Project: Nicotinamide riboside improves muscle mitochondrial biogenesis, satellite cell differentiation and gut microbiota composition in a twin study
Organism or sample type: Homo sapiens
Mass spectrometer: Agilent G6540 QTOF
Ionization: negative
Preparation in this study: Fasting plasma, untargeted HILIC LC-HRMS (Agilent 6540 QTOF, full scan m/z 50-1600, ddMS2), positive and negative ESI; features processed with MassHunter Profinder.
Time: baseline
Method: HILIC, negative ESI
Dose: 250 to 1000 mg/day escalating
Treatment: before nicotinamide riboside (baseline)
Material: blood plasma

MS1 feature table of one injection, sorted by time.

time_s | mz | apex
226 | 572.997 | 1.3e3
226 | 488.999 | 1.1e3
226 | 394.993 | 1.0e3
226 | 679.001 | 1.0e3
226 | 316.992 | 9.1e2
226 | 526.990 | 9.1e2
226 | 627.002 | 8.9e2
227 | 400.994 | 1.2e3
227 | 312.995 | 8.7e2
227 | 639.000 | 8.5e2
227 | 662.992 | 8.4e2
227 | 696.997 | 8.0e2
227 | 420.996 | 1.3e3
227 | 422.998 | 1.2e3
227 | 684.999 | 1.2e3
227 | 564.998 | 1.1e3
227 | 625.002 | 1.0e3
227 | 332.996 | 9.4e2
227 | 280.986 | 9.3e2
227 | 492.991 | 9.1e2
227 | 558.999 | 8.8e2
228 | 418.996 | 1.2e3
228 | 356.996 | 1.2e3
228 | 566.999 | 1.1e3
228 | 544.999 | 9.6e2
228 | 480.998 | 9.3e2
229 | 615.000 | 1.1e3
229 | 502.998 | 1.1e3
229 | 292.988 | 9.2e2
229 | 628.997 | 8.6e2
229 | 362.991 | 1.1e3
229 | 536.993 | 1.1e3
229 | 304.987 | 1.1e3
229 | 352.990 | 1.1e3
229 | 715.001 | 1.0e3
229 | 673.003 | 9.8e2
229 | 364.998 | 8.2e2
230 | 444.992 | 1.1e3
230 | 384.997 | 9.8e2
230 | 763.004 | 9.7e2
230 | 655.007 | 8.9e2
230 | 603.003 | 8.9e2
230 | 688.994 | 8.7e2
230 | 506.997 | 1.0e3
230 | 512.996 | 9.5e2
230 | 550.995 | 8.7e2
230 | 346.998 | 8.2e2
231 | 378.997 | 9.1e2
231 | 455.004 | 9.0e2
231 | 772.993 | 8.9e2
231 | 119.036 | 8.9e2
231 | 727.003 | 8.7e2
231 | 284.994 | 8.0e2
232 | 368.988 | 1.3e3
232 | 430.998 | 1.1e3
232 | 454.997 | 1.1e3
232 | 370.998 | 1.1e3
232 | 452.997 | 1.1e3
232 | 701.004 | 8.6e2
232 | 713.003 | 8.2e2
232 | 436.994 | 1.0e3
232 | 426.994 | 1.0e3
232 | 465.001 | 8.8e2
232 | 460.994 | 8.5e2
232 | 640.994 | 8.2e2
232 | 661.001 | 8.1e2
233 | 186.103 | 1.2e3
233 | 318.991 | 1.1e3
233 | 338.994 | 1.1e3
233 | 462.998 | 1.0e3
233 | 376.995 | 9.9e2
233 | 633.000 | 9.8e2
233 | 366.993 | 9.3e2
233 | 532.999 | 9.8e2
233 | 644.993 | 8.9e2
234 | 424.994 | 1.1e3
234 | 259.001 | 1.1e3
234 | 356.991 | 1.0e3
234 | 442.992 | 9.7e2
234 | 556.997 | 9.5e2
234 | 798.996 | 8.4e2
235 | 280.990 | 1.0e3
235 | 797.006 | 8.7e2
235 | 826.998 | 8.1e2
235 | 312.990 | 9.4e2
235 | 743.004 | 8.9e2
235 | 843.005 | 8.0e2
236 | 505.001 | 1.2e3
236 | 350.994 | 1.1e3
236 | 402.994 | 1.0e3
236 | 653.001 | 9.7e2
236 | 258.996 | 8.3e2
236 | 805.006 | 8.0e2
237 | 451.000 | 1.2e3
237 | 396.996 | 1.1e3
237 | 434.993 | 1.1e3
237 | 474.995 | 1.1e3
237 | 621.000 | 9.8e2
237 | 687.005 | 9.1e2
237 | 648.999 | 9.1e2
237 | 506.997 | 9.0e2
237 | 699.005 | 8.9e2
237 | 809.003 | 8.6e2
237 | 170.944 | 8.2e2
237 | 320.999 | 8.1e2
237 | 658.996 | 9.3e2
237 | 747.003 | 8.4e2
238 | 564.993 | 1.0e3
238 | 378.995 | 1.0e3
238 | 556.998 | 9.5e2
238 | 296.996 | 8.3e2
238 | 765.005 | 8.3e2
238 | 370.993 | 9.2e2
238 | 608.998 | 8.9e2
239 | 759.009 | 8.4e2
240 | 520.997 | 1.1e3
240 | 719.001 | 8.9e2
240 | 563.000 | 1.1e3
240 | 322.993 | 1.1e3
240 | 506.993 | 1.1e3
240 | 655.000 | 1.1e3
240 | 565.002 | 1.0e3
240 | 412.995 | 1.0e3
240 | 651.001 | 9.4e2
240 | 669.004 | 9.0e2
240 | 767.006 | 8.9e2
240 | 735.001 | 8.6e2
241 | 534.997 | 1.0e3
241 | 284.999 | 9.9e2
241 | 618.995 | 1.1e3
241 | 622.999 | 9.4e2
241 | 552.998 | 9.3e2
241 | 342.994 | 9.0e2
241 | 664.998 | 8.9e2
241 | 647.000 | 8.6e2
241 | 424.988 | 8.3e2
242 | 494.990 | 1.2e3
242 | 615.002 | 1.2e3
242 | 130.993 | 1.1e3
242 | 549.000 | 1.0e3
242 | 586.997 | 9.5e2
242 | 841.008 | 9.4e2
242 | 526.994 | 9.2e2
242 | 677.002 | 8.8e2
242 | 180.989 | 8.7e2
243 | 416.996 | 1.2e3
243 | 588.996 | 1.1e3
243 | 514.997 | 1.1e3
243 | 711.005 | 1.0e3
243 | 286.993 | 9.7e2
243 | 783.007 | 9.4e2
243 | 543.000 | 9.2e2
243 | 671.003 | 8.7e2
243 | 957.009 | 8.5e2
243 | 781.009 | 8.5e2
243 | 302.990 | 1.1e3
243 | 400.995 | 1.1e3
243 | 510.999 | 1.1e3
243 | 420.997 | 1.1e3
243 | 444.987 | 1.0e3
243 | 564.997 | 1.0e3
243 | 530.998 | 1.0e3
243 | 645.000 | 9.8e2
243 | 336.993 | 9.4e2
243 | 262.993 | 9.4e2
243 | 570.994 | 9.1e2
243 | 626.999 | 8.9e2
243 | 621.003 | 8.8e2
243 | 328.992 | 8.7e2
243 | 399.005 | 8.6e2
243 | 164.071 | 8.0e2
244 | 374.994 | 1.2e3
244 | 550.998 | 1.2e3
244 | 426.997 | 1.1e3
244 | 306.996 | 1.0e3
244 | 464.994 | 1.0e3
244 | 694.998 | 9.7e2
244 | 569.006 | 9.7e2
244 | 666.998 | 8.6e2
244 | 625.002 | 9.4e2
244 | 614.995 | 9.3e2
244 | 470.995 | 9.0e2
244 | 524.995 | 9.0e2
244 | 686.998 | 9.0e2
244 | 696.999 | 8.8e2
244 | 888.998 | 8.4e2
244 | 731.002 | 8.1e2
245 | 488.994 | 1.3e3
245 | 602.999 | 1.1e3
245 | 663.004 | 9.7e2
245 | 590.995 | 9.5e2
245 | 346.995 | 9.5e2
245 | 380.993 | 9.2e2
245 | 364.989 | 9.0e2
245 | 823.003 | 8.2e2
246 | 296.995 | 1.2e3
246 | 721.004 | 1.1e3
246 | 342.989 | 1.0e3
246 | 512.995 | 9.0e2
246 | 406.994 | 1.1e3
